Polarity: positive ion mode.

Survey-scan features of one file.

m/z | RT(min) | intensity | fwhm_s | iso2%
589.526 | 15.03 | 3.4e1 | 8 | -
474.402 | 15.03 | 3.1e1 | 6 | -
434.363 | 15.03 | 3.0e1 | 3 | -
428.416 | 15.03 | 3.0e1 | 7 | -
577.538 | 15.03 | 2.9e1 | 9 | -
284.911 | 15.03 | 8.7e1 | 12 | -
454.438 | 15.03 | 7.2e1 | 8 | -
524.513 | 15.03 | 5.3e1 | 14 | -
576.545 | 15.03 | 5.1e1 | 17 | -
502.446 | 15.03 | 5.0e1 | 4 | -
516.457 | 15.03 | 4.9e1 | 4 | -
380.335 | 15.03 | 4.2e1 | 5 | -
165.989 | 15.03 | 3.9e1 | 4 | -
608.617 | 15.03 | 3.8e1 | 7 | -
499.399 | 15.03 | 3.4e1 | 4 | -
447.351 | 15.03 | 3.4e1 | 5 | -
630.486 | 15.03 | 3.0e1 | 6 | -
540.548 | 15.03 | 3.0e1 | 4 | -
658.518 | 15.04 | 1.1e2 | 20 | -
480.455 | 15.04 | 1.0e2 | 29 | -
526.431 | 15.04 | 9.2e1 | 4 | -
498.402 | 15.04 | 7.9e1 | 26 | -
357.264 | 15.04 | 5.2e1 | 16 | -
223.990 | 15.05 | 1.1e2 | 62 | -
493.454 | 15.05 | 5.1e1 | 4 | -
468.451 | 15.06 | 8.2e1 | 6 | -
510.495 | 15.06 | 6.6e1 | 9 | -
574.536 | 15.06 | 4.4e1 | 4 | -
703.542 | 15.06 | 3.9e1 | 6 | -
174.960 | 15.06 | 3.7e1 | 4 | -
607.609 | 15.06 | 3.3e1 | 6 | -
616.469 | 15.07 | 4.7e1 | 8 | -
624.629 | 15.07 | 3.8e1 | 5 | -
572.451 | 15.08 | 9.1e1 | 5 | -
532.482 | 15.08 | 6.7e1 | 9 | -
464.417 | 15.08 | 6.1e1 | 10 | -
549.501 | 15.08 | 5.0e1 | 5 | -
483.464 | 15.08 | 4.8e1 | 4 | -
443.337 | 15.08 | 4.4e1 | 4 | -
558.509 | 15.08 | 3.5e1 | 4 | -
409.357 | 15.08 | 3.2e1 | 5 | -
452.412 | 15.09 | 9.7e1 | 57 | -
520.489 | 15.09 | 8.4e1 | 12 | -
552.549 | 15.09 | 7.1e1 | 10 | -
537.520 | 15.09 | 4.0e1 | 4 | -
568.484 | 15.09 | 3.8e1 | 4 | -
594.591 | 15.09 | 6.0e1 | 7 | -
464.423 | 15.09 | 5.7e1 | 4 | -
487.377 | 15.09 | 4.8e1 | 3 | -
533.482 | 15.09 | 4.3e1 | 7 | -
489.356 | 15.09 | 3.6e1 | 4 | -
117.963 | 15.09 | 3.4e1 | 17 | -
663.464 | 15.09 | 3.0e1 | 5 | -
499.407 | 15.10 | 4.9e1 | 6 | -
632.607 | 15.10 | 4.4e1 | 5 | -
419.346 | 15.10 | 4.1e1 | 4 | -
477.414 | 15.10 | 3.6e1 | 5 | -
563.540 | 15.10 | 3.5e1 | 4 | -
804.608 | 15.10 | 3.1e1 | 4 | -
377.322 | 15.10 | 3.0e1 | 9 | -
510.503 | 15.11 | 7.3e1 | 8 | -
424.372 | 15.11 | 7.3e1 | 4 | -
620.611 | 15.11 | 4.3e1 | 13 | -
537.512 | 15.11 | 3.9e1 | 5 | -
501.392 | 15.11 | 3.3e1 | 6 | -
466.435 | 15.12 | 1.0e2 | 9 | -
479.436 | 15.12 | 5.8e1 | 4 | -
523.499 | 15.12 | 5.7e1 | 7 | -
241.886 | 15.12 | 4.5e1 | 11 | -
273.171 | 15.12 | 2.8e1 | 5 | -
137.965 | 15.12 | 2.8e1 | 14 | -
534.501 | 15.13 | 8.8e1 | 12 | -
465.407 | 15.13 | 5.4e1 | 6 | -
557.453 | 15.13 | 4.4e1 | 5 | -
568.585 | 15.13 | 3.8e1 | 10 | -
545.499 | 15.13 | 3.7e1 | 5 | -
434.364 | 15.13 | 3.3e1 | 6 | -
620.265 | 15.14 | 8.5e1 | 6 | -
552.541 | 15.14 | 6.9e1 | 8 | -
490.439 | 15.14 | 6.6e1 | 23 | -
564.547 | 15.14 | 6.2e1 | 7 | -
571.478 | 15.14 | 5.5e1 | 3 | -
608.604 | 15.14 | 5.1e1 | 5 | -
610.626 | 15.14 | 4.1e1 | 6 | -
435.367 | 15.14 | 4.1e1 | 22 | -
473.359 | 15.14 | 3.7e1 | 8 | -
474.392 | 15.14 | 3.5e1 | 3 | -
172.986 | 15.14 | 3.0e1 | 10 | -
550.534 | 15.14 | 6.1e1 | 12 | -
513.421 | 15.14 | 5.1e1 | 11 | -
588.553 | 15.14 | 4.9e1 | 5 | -
703.557 | 15.14 | 4.5e1 | 7 | -
574.524 | 15.14 | 4.4e1 | 4 | -
472.383 | 15.14 | 3.1e1 | 6 | -
536.517 | 15.15 | 8.3e1 | 10 | -
484.492 | 15.15 | 6.2e1 | 22 | -
282.279 | 15.15 | 6.2e1 | 3 | -
558.491 | 15.15 | 5.7e1 | 4 | -
563.528 | 15.15 | 4.6e1 | 9 | -
419.336 | 15.15 | 3.2e1 | 5 | -
